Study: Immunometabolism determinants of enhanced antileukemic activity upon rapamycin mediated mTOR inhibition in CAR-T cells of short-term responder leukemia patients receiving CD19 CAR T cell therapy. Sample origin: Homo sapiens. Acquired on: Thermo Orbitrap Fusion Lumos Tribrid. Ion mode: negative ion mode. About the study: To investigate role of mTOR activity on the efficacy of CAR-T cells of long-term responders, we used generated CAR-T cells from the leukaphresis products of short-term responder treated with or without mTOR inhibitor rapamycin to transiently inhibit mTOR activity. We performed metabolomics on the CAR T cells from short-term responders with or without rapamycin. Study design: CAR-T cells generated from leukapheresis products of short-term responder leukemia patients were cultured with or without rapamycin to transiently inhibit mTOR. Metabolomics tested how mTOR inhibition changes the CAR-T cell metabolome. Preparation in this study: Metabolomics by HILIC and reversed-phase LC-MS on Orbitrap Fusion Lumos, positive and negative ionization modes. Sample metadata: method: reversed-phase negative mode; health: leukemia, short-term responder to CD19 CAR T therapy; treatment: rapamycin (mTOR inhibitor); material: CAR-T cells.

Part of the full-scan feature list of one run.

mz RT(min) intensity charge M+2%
593.0441 16.13 3.9e5 - -
743.0320 16.13 3.5e5 - -
319.0192 16.13 3.2e5 - -
571.0219 16.13 2.6e5 - -
553.0316 16.13 2.5e5 - -
775.0373 16.13 2.5e5 - -
315.0266 16.13 2.4e5 - -
508.9860 16.13 2.3e5 - -
295.0189 16.13 2.3e5 - -
218.9884 16.14 4.1e5 - -
250.9948 16.15 4.4e5 - -
221.0041 16.15 3.4e5 - -
609.0179 16.15 3.1e5 - -
595.0020 16.15 2.4e5 - -
277.0097 16.15 2.4e5 - -
761.0226 16.16 2.5e5 - -
171.0074 16.16 2.2e5 - -
587.0144 16.16 4.9e5 - -
715.0381 16.16 3.3e5 - -
200.9980 16.16 3.0e5 - -
330.9826 16.16 2.4e5 - -
186.9988 16.17 3.5e5 - -
623.0156 16.17 2.2e5 - -
374.0136 16.17 1.8e5 - -
647.0149 16.18 4.0e5 - -
537.0382 16.18 2.4e5 - -
591.0280 16.18 2.2e5 - -
319.0387 16.18 2.2e5 - -
599.0148 16.19 2.7e5 - -
421.0294 16.19 2.3e5 - -
334.9771 16.19 2.2e5 - -
639.0283 16.21 2.1e5 - -
424.0111 16.27 2.1e5 - -
575.0350 16.27 2.0e5 - -
615.0460 16.29 3.2e5 - -
697.0116 16.30 2.6e5 - -
515.0337 16.30 2.4e5 - -
665.0418 16.30 2.4e5 - -
277.0098 16.30 2.1e5 - -
338.9885 16.31 6.3e5 - -
761.0232 16.31 2.2e5 - -
659.0368 16.31 1.9e5 - -
254.9865 16.32 6.4e5 - -
697.0465 16.32 2.2e5 - -
421.0296 16.32 2.1e5 - -
313.0786 16.35 5.0e5 - -
591.5722 16.35 2.9e5 - -
395.0329 16.35 2.2e5 - -
655.1594 16.36 4.0e5 1 -
239.0596 16.36 2.5e5 - -
165.0409 16.37 4.7e5 - -
486.9833 16.37 2.2e5 - -
525.0556 16.37 1.7e5 - -
366.9834 16.39 4.3e5 - -
595.0015 16.40 2.4e5 - -
354.9833 16.41 6.9e5 - -
589.0124 16.42 2.8e5 - -
571.0404 16.42 2.3e5 - -
341.0220 16.42 2.0e5 - -
309.1742 16.43 5.4e5 - -
484.9867 16.43 3.4e5 - -
392.0045 16.43 2.7e5 - -
725.0409 16.43 2.6e5 - -
547.0580 16.43 2.1e5 - -
266.9867 16.43 6.0e5 - -
348.9920 16.43 5.6e5 - -
258.9812 16.43 4.5e5 - -
238.0721 16.43 3.4e5 - -
328.9857 16.43 3.3e5 - -
609.0178 16.43 3.0e5 - -
118.9269 16.43 2.6e5 - -
171.0074 16.43 2.4e5 - -
830.5903 16.43 2.3e5 - -
481.4259 16.43 2.2e5 - -
132.9913 16.43 2.0e5 - -
462.9841 16.43 1.9e5 - -
320.9800 16.44 2.7e5 - -
497.4209 16.44 2.5e5 - -
584.9984 16.44 2.0e5 - -
192.9894 16.45 4.1e5 - -
747.0425 16.47 2.0e5 - -
581.0440 16.48 1.9e5 - -
627.0290 16.49 3.6e5 - -
441.0362 16.49 2.5e5 - -
587.0356 16.49 2.1e5 - -
470.9895 16.50 3.2e5 - -
224.9962 16.50 2.2e5 - -
145.0507 16.50 1.9e5 - -
359.0132 16.51 4.6e5 - -
270.9813 16.51 3.8e5 - -
244.9850 16.51 3.6e5 - -
635.0153 16.51 3.5e5 - -
438.0263 16.51 2.2e5 - -
484.0116 16.51 1.9e5 - -
422.9905 16.52 4.0e5 - -
394.9773 16.52 2.9e5 - -
450.9842 16.52 2.9e5 - -
552.9924 16.52 2.4e5 - -
243.0061 16.52 2.4e5 - -
530.9894 16.52 2.3e5 - -
775.0375 16.52 2.2e5 - -
446.9903 16.53 5.0e5 - -
410.9900 16.53 4.4e5 - -
733.0282 16.53 2.7e5 - -
286.9760 16.54 6.9e5 - -
173.0031 16.54 3.5e5 - -
536.9993 16.54 3.5e5 - -
560.9988 16.54 3.1e5 - -
697.0115 16.54 2.9e5 - -
525.0371 16.54 2.6e5 - -
462.9842 16.54 2.6e5 - -
625.0119 16.54 2.4e5 - -
643.0401 16.54 2.3e5 - -
434.9903 16.54 5.7e5 - -
278.9874 16.54 4.9e5 - -
130.9926 16.54 4.7e5 - -
362.9891 16.54 4.4e5 - -
559.0025 16.54 3.3e5 - -
579.0085 16.54 3.2e5 - -
356.9792 16.54 3.2e5 - -
433.0298 16.54 3.0e5 - -
421.0295 16.54 2.6e5 - -
375.0258 16.54 2.2e5 - -
314.9882 16.55 5.1e5 - -
146.9875 16.55 4.2e5 - -
593.0056 16.55 3.9e5 - -
142.9926 16.55 2.9e5 - -
162.9825 16.55 2.8e5 - -
474.9835 16.55 2.5e5 - -
334.9770 16.55 2.1e5 - -
553.0122 16.57 5.3e5 - -
194.9884 16.57 4.7e5 - -
514.9961 16.57 4.3e5 - -
282.9812 16.57 4.0e5 - -
518.9895 16.57 3.8e5 - -
294.9829 16.57 3.5e5 - -
391.0202 16.57 3.1e5 - -
591.0278 16.57 2.9e5 - -
455.0336 16.57 2.3e5 - -
212.9976 16.57 2.2e5 - -
331.0006 16.57 6.8e5 - -
398.9897 16.57 6.2e5 - -
420.9928 16.57 5.9e5 - -
360.9920 16.57 5.1e5 - -
512.9988 16.57 5.0e5 - -
548.9994 16.57 4.2e5 - -
609.0178 16.57 3.5e5 - -
449.0432 16.57 3.0e5 - -
467.4106 16.57 3.0e5 - -
486.9834 16.57 2.7e5 - -
574.9956 16.57 2.3e5 - -
343.0004 16.59 6.7e5 - -
326.1877 16.59 5.3e5 - -
412.9872 16.59 3.3e5 - -
509.0435 16.59 2.7e5 - -
523.0019 16.60 5.8e5 - -
550.9955 16.60 4.0e5 - -
378.9833 16.60 2.9e5 - -
639.0281 16.60 2.6e5 - -
687.0067 16.60 2.3e5 - -
555.0079 16.60 5.8e5 - -
322.9772 16.60 5.8e5 - -
312.1721 16.60 5.4e5 - -
452.9807 16.60 2.7e5 - -
665.0055 16.60 2.5e5 - -
584.9982 16.60 2.3e5 - -
285.0163 16.60 2.3e5 - -
312.9910 16.61 6.7e5 - -
292.9851 16.61 6.4e5 - -
310.9946 16.61 4.7e5 - -
516.9930 16.61 4.4e5 - -
615.0083 16.61 4.3e5 - -
617.0252 16.61 3.8e5 - -
571.0023 16.61 3.7e5 - -
593.0252 16.61 3.1e5 - -
432.9935 16.62 6.0e5 - -
535.0215 16.62 5.8e5 - -
342.9831 16.62 4.3e5 - -
402.9843 16.62 3.8e5 - -
352.9865 16.63 6.7e5 - -
298.9939 16.63 6.4e5 - -
563.0151 16.63 5.8e5 - -
442.9963 16.63 4.8e5 - -
202.9937 16.63 4.5e5 - -
414.9844 16.63 3.7e5 - -
128.9968 16.63 3.4e5 - -
389.0226 16.63 3.3e5 - -
625.0121 16.63 3.1e5 - -
506.9897 16.63 3.1e5 - -
180.9894 16.63 2.8e5 - -
677.0265 16.63 2.7e5 - -
530.9894 16.63 2.7e5 - -
434.0148 16.63 2.5e5 - -
392.9986 16.64 6.1e5 - -
345.0156 16.64 5.8e5 - -
480.9927 16.64 5.2e5 - -
577.0315 16.64 4.9e5 - -
458.9898 16.64 4.5e5 - -
669.0171 16.64 3.6e5 - -
613.0124 16.64 3.5e5 - -
603.0091 16.64 3.4e5 - -
482.9901 16.64 3.4e5 - -
605.0262 16.64 2.9e5 - -
330.9823 16.64 2.7e5 - -
495.0456 16.64 2.5e5 - -
541.0126 16.65 4.7e5 - -
297.1530 16.65 4.6e5 - -
637.0111 16.65 3.4e5 - -
591.0093 16.65 3.3e5 - -
390.9840 16.65 2.5e5 - -
521.0056 16.66 5.9e5 - -
561.0368 16.66 5.7e5 - -
538.9961 16.66 3.6e5 - -
496.9868 16.66 3.4e5 - -
729.0175 16.66 3.4e5 - -
504.9929 16.66 2.9e5 - -
393.1720 16.66 2.3e5 - -
517.0306 16.67 6.8e5 - -
495.0280 16.67 6.7e5 - -
531.0088 16.67 6.7e5 - -
478.9962 16.67 6.5e5 - -
545.0249 16.67 6.4e5 - -
525.0184 16.67 6.4e5 - -
488.9992 16.67 6.4e5 - -
490.9956 16.67 6.1e5 - -
543.0088 16.67 5.8e5 - -
400.9875 16.67 4.9e5 - -
575.0151 16.67 4.9e5 - -
444.9936 16.67 4.4e5 - -
519.0085 16.67 4.3e5 - -
661.0305 16.67 4.3e5 - -
583.0017 16.67 4.3e5 - -
581.0058 16.67 3.8e5 - -
605.0050 16.67 3.6e5 - -
547.0023 16.67 3.5e5 - -
340.2032 16.67 3.5e5 - -
526.9964 16.67 3.4e5 - -
645.0189 16.67 3.3e5 - -
609.0385 16.67 3.3e5 - -
701.0233 16.67 3.2e5 - -
392.9806 16.67 3.2e5 - -
494.9904 16.67 2.9e5 - -
632.9988 16.67 2.8e5 - -
416.9809 16.67 2.7e5 - -
581.0442 16.67 2.5e5 - -
488.0233 16.67 2.2e5 - -
428.9995 16.68 7.0e5 - -
318.9824 16.68 6.2e5 - -
372.9916 16.68 5.8e5 - -
597.0181 16.68 5.6e5 - -
344.9794 16.68 5.5e5 - -
483.0452 16.68 5.3e5 - -
476.9997 16.68 5.3e5 - -
388.9858 16.68 4.8e5 - -
316.9859 16.68 4.5e5 - -
404.9806 16.68 4.4e5 - -
424.9872 16.68 4.1e5 - -
555.0285 16.68 3.7e5 - -
417.0364 16.68 3.7e5 - -
589.0315 16.68 3.5e5 - -
572.9984 16.68 3.4e5 - -
607.0219 16.68 3.3e5 - -
443.0334 16.68 2.9e5 - -
508.9863 16.68 2.8e5 - -
372.9740 16.68 2.7e5 - -
569.0047 16.68 2.5e5 - -
503.0343 16.68 2.5e5 - -
401.0416 16.68 2.4e5 - -
164.9969 16.68 2.3e5 - -
456.9932 16.69 5.8e5 - -
304.9852 16.69 4.6e5 - -
715.0375 16.69 2.9e5 - -
697.0462 16.69 2.5e5 - -
531.0464 16.69 2.4e5 - -
595.0225 16.70 4.5e5 - -
577.0114 16.70 3.8e5 - -
379.1560 16.70 3.1e5 - -
525.0368 16.70 2.1e5 - -
533.0423 16.71 6.0e5 - -
551.0152 16.71 3.3e5 - -
368.9808 16.71 3.2e5 - -
643.0401 16.71 3.1e5 - -
460.9870 16.71 3.0e5 - -
599.0351 16.71 2.7e5 - -
575.0530 16.71 2.6e5 - -
436.9867 16.72 6.5e5 - -
511.0024 16.72 6.3e5 - -
364.9859 16.72 3.5e5 - -
599.0150 16.72 3.1e5 - -
591.0278 16.72 2.8e5 - -
553.0315 16.72 2.4e5 - -
528.9930 16.72 3.7e5 - -
540.9926 16.72 3.2e5 - -
424.0112 16.72 2.7e5 - -
552.9924 16.72 2.2e5 - -
571.0405 16.72 2.2e5 - -
452.9989 16.73 6.4e5 - -
569.0236 16.73 6.4e5 - -
511.0398 16.73 5.8e5 - -
545.0053 16.73 4.8e5 - -
340.9849 16.73 4.6e5 - -
383.1893 16.73 4.2e5 - -
448.9868 16.73 3.8e5 - -
492.9931 16.73 3.6e5 - -
273.1342 16.73 3.3e5 - -
573.0375 16.73 2.5e5 - -
253.0103 16.73 2.4e5 - -
523.0399 16.73 2.4e5 - -
375.0261 16.73 2.1e5 - -
551.0330 16.74 6.7e5 - -
180.9731 16.74 6.1e5 - -
426.9837 16.74 3.5e5 - -
245.1030 16.74 3.3e5 - -
227.0538 16.74 2.9e5 - -
589.0121 16.74 2.8e5 - -
145.0507 16.74 2.4e5 - -
520.9098 16.75 2.6e5 - -
317.1607 16.75 2.2e5 - -
474.9835 16.75 2.0e5 - -
206.9885 16.76 3.8e5 - -
223.0284 16.77 6.6e5 - -
384.9351 16.77 6.1e5 - -
452.9229 16.77 4.5e5 - -
165.0409 16.77 4.1e5 - -
593.0250 16.77 2.4e5 - -
223.0199 16.77 2.2e5 - -
239.0597 16.78 3.7e5 - -
117.0193 16.78 2.9e5 - -
493.4260 16.78 2.7e5 - -
615.0455 16.78 2.3e5 - -
118.9267 16.78 1.9e5 - -
166.9934 16.78 1.8e5 - -
241.1082 16.79 2.0e5 - -
722.5126 16.80 3.6e5 - -
503.0339 16.80 2.3e5 - -
224.9983 16.80 2.2e5 - -
345.1555 16.80 2.2e5 - -
373.1867 16.80 1.8e5 - -
142.9290 16.80 1.7e5 - -
171.0074 16.81 2.5e5 - -
201.0769 16.81 2.4e5 - -
255.0261 16.81 1.9e5 - -
748.5278 16.82 2.4e5 - -
423.0266 16.82 2.0e5 - -
329.1607 16.82 1.9e5 - -
679.0208 16.82 1.8e5 - -
138.0197 16.82 1.8e5 - -
523.0400 16.82 1.7e5 - -
803.1959 16.83 4.9e5 1 52
549.5250 16.83 4.0e5 - -
259.1186 16.83 3.8e5 - -
257.1030 16.83 2.0e5 - -
333.1556 16.84 1.9e5 - -
750.5404 16.85 2.4e5 - -
464.8785 16.87 2.4e5 - -
398.8866 16.88 3.0e5 - -
647.0153 16.88 1.7e5 - -
330.8992 16.89 4.4e5 - -
546.8173 16.90 1.9e5 - -
155.0714 16.90 1.5e5 - -
476.8341 16.90 4.3e5 - -
262.9116 16.90 4.0e5 - -
478.8298 16.90 3.5e5 - -
544.8216 16.90 2.6e5 - -
136.8946 16.90 2.1e5 - -
130.9397 16.90 2.0e5 - -
294.9535 16.90 1.8e5 - -
408.8471 16.91 5.0e5 - -
150.9345 16.91 1.3e5 - -
308.9055 16.92 3.9e5 - -
104.9290 16.92 3.6e5 - -
490.7856 16.92 2.6e5 - -
374.8965 16.92 2.1e5 - -
442.8843 16.92 1.8e5 - -
226.9660 16.93 5.6e5 - -
344.8511 16.93 3.9e5 - -
410.8426 16.93 3.6e5 - -
130.9836 16.93 3.4e5 - -
148.9390 16.93 3.2e5 - -
390.8418 16.93 2.9e5 - -
196.9218 16.93 2.2e5 - -
488.7900 16.93 1.9e5 - -
454.8403 16.93 1.6e5 - -
332.8268 16.93 1.5e5 - -
150.9164 16.93 1.4e5 - -
456.8358 16.93 1.4e5 - -
392.8375 16.94 2.7e5 - -
193.9322 16.94 1.3e5 - -
330.8307 16.94 1.3e5 - -
288.9366 16.96 3.9e5 - -
392.8697 16.96 2.5e5 - -
470.8174 16.96 2.4e5 - -
538.8047 16.96 2.3e5 - -
540.8005 16.96 2.2e5 - -
472.8129 16.96 1.7e5 - -
548.9999 16.96 1.4e5 - -
606.7929 16.96 1.3e5 - -
193.9267 16.96 1.2e5 - -
522.8275 16.96 1.0e5 - -
390.8741 16.97 6.9e5 - -
